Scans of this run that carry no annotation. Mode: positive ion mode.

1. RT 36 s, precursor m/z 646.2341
strong (>30%): 337.104 644.013 166.084
medium (5-30%): 294.077 353.883 167.085 149.059 489.116 157.049 315.115

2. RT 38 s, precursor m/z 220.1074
strong (>30%): 176.114 220.107
medium (5-30%): 132.101 149.102 196.978 191.039 95.053 141.072 111.055 173.041

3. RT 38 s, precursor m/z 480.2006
strong (>30%): 166.083
medium (5-30%): 120.078 337.107 167.090 149.057 261.071

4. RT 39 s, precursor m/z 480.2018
strong (>30%): 166.084 120.077
medium (5-30%): 149.058 337.106 167.088 121.081 131.044 407.059
weak (<5%): 150.059 337.149

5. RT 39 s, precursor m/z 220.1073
strong (>30%): 176.116
medium (5-30%): 220.105 132.097 177.122 94.059 130.999 154.948 168.058 207.109 86.093

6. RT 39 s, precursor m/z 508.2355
strong (>30%): 166.085 337.104
medium (5-30%): 120.079 163.055 338.105 163.071 365.032 323.086 257.020 426.518

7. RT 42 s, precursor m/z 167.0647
strong (>30%): 120.077
medium (5-30%): 121.081 167.066 149.057

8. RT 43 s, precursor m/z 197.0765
strong (>30%): 197.077
medium (5-30%): 109.053 157.082 155.060 171.064 161.094 179.061 181.084 129.086 119.949

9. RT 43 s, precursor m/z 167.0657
strong (>30%): 120.078 167.066
medium (5-30%): 143.993 105.029 126.051 121.079 127.004 158.015
weak (<5%): 121.024 86.956

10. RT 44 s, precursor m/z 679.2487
strong (>30%): 337.106 365.136
medium (5-30%): 366.143 338.112 367.139 366.089 339.121 533.031 239.091 346.002

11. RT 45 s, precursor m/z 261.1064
strong (>30%): 261.108
medium (5-30%): 84.042 84.076 168.056 242.145 148.980 152.979
weak (<5%): 164.983 127.072 176.993

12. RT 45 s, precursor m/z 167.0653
strong (>30%): 167.065 120.077
medium (5-30%): 143.994 105.037 127.056 153.064 109.054 141.055 125.981 95.080

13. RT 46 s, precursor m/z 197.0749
strong (>30%): 197.076
medium (5-30%): 151.071 100.011 155.985 192.944 105.027 150.018 179.026 174.974 133.101

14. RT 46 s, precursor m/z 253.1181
strong (>30%): 253.120
medium (5-30%): 139.047 235.071 167.067 121.027 179.067 210.078 155.071 195.076 147.025

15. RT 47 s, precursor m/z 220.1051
strong (>30%): 176.115
medium (5-30%): 220.107 190.949 177.114 142.016 189.016 154.036
weak (<5%): 132.080 107.048 177.952

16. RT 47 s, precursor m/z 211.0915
strong (>30%): 149.058 105.029
medium (5-30%): 211.091 181.086 123.048 167.073 77.037 178.042 126.085 150.065

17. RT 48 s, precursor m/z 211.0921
strong (>30%): 149.057
medium (5-30%): 105.030 211.096 150.058 167.068
weak (<5%): 143.049 186.967

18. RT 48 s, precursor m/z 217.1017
strong (>30%): 217.104
medium (5-30%): 105.028 161.940 197.019 146.992 173.007 157.078 215.023 172.949 144.040

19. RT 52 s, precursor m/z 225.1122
strong (>30%): 225.111
medium (5-30%): 142.013 178.036 188.131 188.091 159.969 75.036 105.026 189.114
weak (<5%): 184.030

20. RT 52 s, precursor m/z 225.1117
strong (>30%): 225.111
medium (5-30%): 188.127 214.073 165.049
weak (<5%): 76.069 196.833 105.029 132.031 170.110 216.102

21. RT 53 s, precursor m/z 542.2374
strong (>30%): 337.105 338.108
medium (5-30%): 228.121
weak (<5%): 339.111

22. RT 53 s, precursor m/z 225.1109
strong (>30%): 225.112
medium (5-30%): 188.126 183.084 160.027
weak (<5%): 214.073 189.122 150.060 159.069 170.117 171.046

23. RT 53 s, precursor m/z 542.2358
strong (>30%): 337.105
medium (5-30%): 338.109 228.119
weak (<5%): 339.113

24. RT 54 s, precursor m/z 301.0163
strong (>30%): 221.058 186.089
medium (5-30%): 222.061 157.085 223.050 299.148 185.085 227.070 231.874 180.027

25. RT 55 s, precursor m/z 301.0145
strong (>30%): 221.058
medium (5-30%): 186.089 223.058 301.014 185.082 222.058 165.050 187.089
weak (<5%): 228.095 184.078

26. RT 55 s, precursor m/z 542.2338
strong (>30%): 337.105
medium (5-30%): 338.108 228.117

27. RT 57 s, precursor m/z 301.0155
strong (>30%): 221.058
medium (5-30%): 223.053 186.086 222.062 301.013 204.030 233.097 123.040 223.081 185.085

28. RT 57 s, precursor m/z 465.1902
strong (>30%): 261.108
medium (5-30%): 228.119 465.186 260.055 390.123 335.125 230.045 332.125 260.134 389.107

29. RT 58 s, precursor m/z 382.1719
strong (>30%): 280.103 225.110 149.063
medium (5-30%): 150.063 160.029 163.069 84.040 228.120 262.100 233.063

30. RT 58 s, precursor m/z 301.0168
strong (>30%): 221.057
medium (5-30%): 223.055 185.083 186.087 222.061 204.033 224.059 157.079
weak (<5%): 225.086

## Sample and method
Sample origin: Homo sapiens
Mass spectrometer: maXis
Sample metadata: clinical group: healthy; material: skin
Dataset: DrugMetabolism
Accession: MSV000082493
